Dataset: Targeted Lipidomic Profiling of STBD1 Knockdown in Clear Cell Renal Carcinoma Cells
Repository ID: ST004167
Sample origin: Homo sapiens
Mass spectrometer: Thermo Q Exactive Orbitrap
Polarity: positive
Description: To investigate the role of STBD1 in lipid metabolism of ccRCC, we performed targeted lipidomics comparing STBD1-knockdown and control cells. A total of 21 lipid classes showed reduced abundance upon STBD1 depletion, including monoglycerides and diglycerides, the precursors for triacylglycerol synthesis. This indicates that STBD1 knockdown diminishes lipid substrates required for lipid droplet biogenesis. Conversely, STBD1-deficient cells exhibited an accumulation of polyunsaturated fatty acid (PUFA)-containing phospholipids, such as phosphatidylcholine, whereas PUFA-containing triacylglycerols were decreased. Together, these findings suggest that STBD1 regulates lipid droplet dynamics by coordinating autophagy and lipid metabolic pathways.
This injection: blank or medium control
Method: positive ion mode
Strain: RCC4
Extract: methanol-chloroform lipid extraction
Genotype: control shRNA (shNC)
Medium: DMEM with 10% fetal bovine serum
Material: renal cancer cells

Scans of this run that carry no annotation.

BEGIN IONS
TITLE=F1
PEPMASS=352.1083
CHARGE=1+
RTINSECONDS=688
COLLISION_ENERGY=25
297.068 67
205.908 61
102.128 999
END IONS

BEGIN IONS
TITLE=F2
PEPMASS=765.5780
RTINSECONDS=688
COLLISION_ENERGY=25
580.585 58
580.499 60
363.021 32
151.915 32
103.131 112
102.128 999
END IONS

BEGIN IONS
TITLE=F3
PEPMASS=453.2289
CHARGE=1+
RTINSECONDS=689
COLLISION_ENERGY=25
373.879 25
328.662 27
272.003 24
269.710 29
262.855 27
250.888 24
236.109 23
168.846 25
156.982 26
102.128 999
END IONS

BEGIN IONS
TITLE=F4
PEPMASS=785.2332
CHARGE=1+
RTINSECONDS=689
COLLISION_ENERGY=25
635.065 417
634.544 366
276.856 336
184.073 999
END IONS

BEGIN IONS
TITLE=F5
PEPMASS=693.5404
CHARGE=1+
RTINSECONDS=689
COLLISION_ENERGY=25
553.138 619
381.278 918
77.063 999
77.056 667
END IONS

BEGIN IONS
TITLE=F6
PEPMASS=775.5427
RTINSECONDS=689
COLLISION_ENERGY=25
775.532 116
185.077 127
184.073 999
86.097 45
END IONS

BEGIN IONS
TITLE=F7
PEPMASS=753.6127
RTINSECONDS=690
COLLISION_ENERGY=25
710.519 283
612.540 59
590.557 66
442.241 31
441.239 30
308.304 26
307.299 64
184.073 999
164.008 358
145.998 41
135.118 23
121.102 30
120.966 224
109.102 31
97.102 24
97.065 26
95.086 33
86.097 41
83.086 27
81.071 32
END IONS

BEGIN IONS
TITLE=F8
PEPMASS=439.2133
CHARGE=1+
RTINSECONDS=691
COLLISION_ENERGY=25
403.920 84
102.128 999
88.113 373
END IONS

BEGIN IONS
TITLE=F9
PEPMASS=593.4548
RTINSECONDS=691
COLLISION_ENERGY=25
593.453 361
565.641 87
548.614 120
522.597 999
225.110 624
END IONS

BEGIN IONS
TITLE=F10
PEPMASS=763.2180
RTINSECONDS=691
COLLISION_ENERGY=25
600.603 77
525.120 82
432.094 99
362.026 123
357.064 136
310.694 95
301.059 142
300.064 128
299.062 82
185.077 92
184.073 999
110.051 77
91.058 74
END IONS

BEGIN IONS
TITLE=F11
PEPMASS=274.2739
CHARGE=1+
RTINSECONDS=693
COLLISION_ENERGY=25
274.274 999
256.263 21
217.844 18
193.319 17
112.550 15
97.486 49
97.479 44
END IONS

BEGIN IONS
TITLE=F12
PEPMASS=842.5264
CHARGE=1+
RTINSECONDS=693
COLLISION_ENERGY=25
774.538 999
774.396 30
770.361 24
731.496 31
580.531 86
458.428 29
420.284 26
370.350 26
363.328 22
304.359 24
207.998 33
184.073 45
167.980 69
98.065 27
86.060 57
END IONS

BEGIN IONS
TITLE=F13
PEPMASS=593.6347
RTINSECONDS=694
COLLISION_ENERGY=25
593.632 999
522.602 83
450.185 18
400.369 14
225.110 48
91.909 14
END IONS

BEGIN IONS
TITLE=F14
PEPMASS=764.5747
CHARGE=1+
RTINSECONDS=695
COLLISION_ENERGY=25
184.073 36
102.128 999
END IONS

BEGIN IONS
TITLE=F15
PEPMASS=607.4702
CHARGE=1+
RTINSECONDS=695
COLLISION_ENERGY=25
551.329 331
526.128 58
495.267 999
439.205 324
415.432 52
404.966 52
383.142 144
313.205 117
296.141 55
223.900 50
198.827 56
128.030 56
END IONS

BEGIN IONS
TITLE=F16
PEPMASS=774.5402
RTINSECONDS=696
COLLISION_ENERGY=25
774.532 61
184.074 999
86.097 36
END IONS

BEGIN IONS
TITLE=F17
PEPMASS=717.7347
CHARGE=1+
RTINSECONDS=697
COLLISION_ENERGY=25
717.736 115
674.698 59
593.634 912
593.537 29
522.598 53
125.108 999
84.081 45
END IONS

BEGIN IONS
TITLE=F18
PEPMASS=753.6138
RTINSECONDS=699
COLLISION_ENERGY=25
710.515 53
612.539 25
184.074 999
164.008 80
120.967 32
86.097 47
END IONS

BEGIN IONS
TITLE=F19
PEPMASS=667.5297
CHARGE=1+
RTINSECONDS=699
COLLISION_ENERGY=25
667.527 999
524.604 15
383.258 20
341.306 23
327.232 28
144.103 21
124.874 13
END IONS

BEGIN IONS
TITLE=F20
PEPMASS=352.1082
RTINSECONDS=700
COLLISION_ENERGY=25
346.962 57
293.029 54
182.184 71
102.128 999
END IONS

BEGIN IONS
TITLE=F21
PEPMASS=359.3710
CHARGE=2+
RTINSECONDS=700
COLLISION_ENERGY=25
359.370 29
350.859 24
344.857 60
338.352 282
337.850 999
295.804 21
125.108 21
97.484 49
84.081 32
END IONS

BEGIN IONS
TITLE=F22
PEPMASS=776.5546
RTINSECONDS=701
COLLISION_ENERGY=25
776.552 999
733.508 60
652.599 81
186.078 95
185.991 62
185.077 209
184.074 881
167.980 147
146.983 30
124.938 30
86.097 32
END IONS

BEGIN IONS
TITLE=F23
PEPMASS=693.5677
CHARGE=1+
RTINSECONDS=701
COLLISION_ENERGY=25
693.559 999
687.506 10
580.565 31
184.204 9
77.063 47
END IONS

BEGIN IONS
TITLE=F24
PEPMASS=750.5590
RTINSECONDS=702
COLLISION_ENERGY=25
626.583 56
538.740 40
518.103 32
303.141 28
269.718 32
186.078 62
185.077 238
184.074 839
139.859 35
102.128 30
94.970 30
93.960 35
88.113 999
END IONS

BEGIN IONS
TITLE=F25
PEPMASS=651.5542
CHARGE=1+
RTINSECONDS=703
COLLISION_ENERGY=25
651.552 999
633.662 27
238.174 22
102.046 20
END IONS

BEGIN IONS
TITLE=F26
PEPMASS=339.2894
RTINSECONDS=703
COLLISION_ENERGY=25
339.289 999
281.145 359
270.312 315
122.150 352
109.101 513
97.102 524
95.086 810
84.081 348
83.086 490
81.071 350
80.949 386
END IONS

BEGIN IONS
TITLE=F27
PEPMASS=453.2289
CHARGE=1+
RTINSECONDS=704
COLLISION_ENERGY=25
365.684 33
217.372 36
137.261 36
114.367 29
112.202 33
102.128 999
97.485 71
97.479 72
95.488 30
79.632 30
END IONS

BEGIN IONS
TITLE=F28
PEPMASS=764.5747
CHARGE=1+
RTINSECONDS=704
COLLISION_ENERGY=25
184.073 41
102.128 999
END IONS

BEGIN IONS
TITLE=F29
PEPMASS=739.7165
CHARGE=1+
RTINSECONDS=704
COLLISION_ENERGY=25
739.716 999
697.652 20
615.616 458
184.075 30
167.116 32
147.089 169
94.123 20
93.979 21
END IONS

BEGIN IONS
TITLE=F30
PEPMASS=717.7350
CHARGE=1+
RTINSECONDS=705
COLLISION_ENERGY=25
717.734 86
674.693 38
593.635 999
522.597 55
125.108 962
84.081 34
END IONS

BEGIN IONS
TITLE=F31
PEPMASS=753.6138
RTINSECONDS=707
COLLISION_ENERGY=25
520.855 22
483.134 20
263.140 20
184.073 999
86.097 34
END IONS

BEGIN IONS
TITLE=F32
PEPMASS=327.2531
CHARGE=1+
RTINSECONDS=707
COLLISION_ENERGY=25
327.252 999
133.086 255
127.112 668
123.117 448
109.102 420
103.126 237
95.086 309
89.060 376
81.071 338
77.104 251
END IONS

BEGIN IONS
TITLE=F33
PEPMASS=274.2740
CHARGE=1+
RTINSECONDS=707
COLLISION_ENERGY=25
274.274 999
256.263 27
END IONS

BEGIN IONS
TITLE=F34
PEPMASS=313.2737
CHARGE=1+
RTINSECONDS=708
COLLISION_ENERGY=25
313.271 873
271.226 887
186.911 529
109.102 456
95.086 999
85.101 559
83.086 632
82.026 579
81.071 666
END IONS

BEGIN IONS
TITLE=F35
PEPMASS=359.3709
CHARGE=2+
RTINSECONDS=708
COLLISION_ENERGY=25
359.372 54
344.856 54
338.351 301
337.850 999
97.485 39
97.478 22
END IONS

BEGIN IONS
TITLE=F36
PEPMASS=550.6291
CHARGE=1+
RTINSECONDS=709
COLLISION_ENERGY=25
550.629 999
443.602 12
338.806 12
319.492 11
173.420 11
158.363 11
97.485 45
97.478 23
END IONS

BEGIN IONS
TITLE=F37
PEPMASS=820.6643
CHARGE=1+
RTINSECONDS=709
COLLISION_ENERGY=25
820.664 999
754.267 30
184.073 194
87.949 26
END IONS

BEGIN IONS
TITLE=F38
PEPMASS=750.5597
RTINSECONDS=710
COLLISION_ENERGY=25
630.770 37
391.980 33
267.276 39
185.077 158
184.073 500
143.177 33
88.113 999
END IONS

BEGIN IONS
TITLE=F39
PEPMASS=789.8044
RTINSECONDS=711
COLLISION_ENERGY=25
789.803 284
580.576 45
565.640 25
225.171 23
208.145 20
207.160 38
185.077 163
184.073 999
125.000 20
123.092 32
86.097 51
END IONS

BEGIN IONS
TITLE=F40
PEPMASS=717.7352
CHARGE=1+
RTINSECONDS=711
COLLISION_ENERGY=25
717.734 84
674.691 48
593.635 999
522.597 55
125.108 927
84.082 31
END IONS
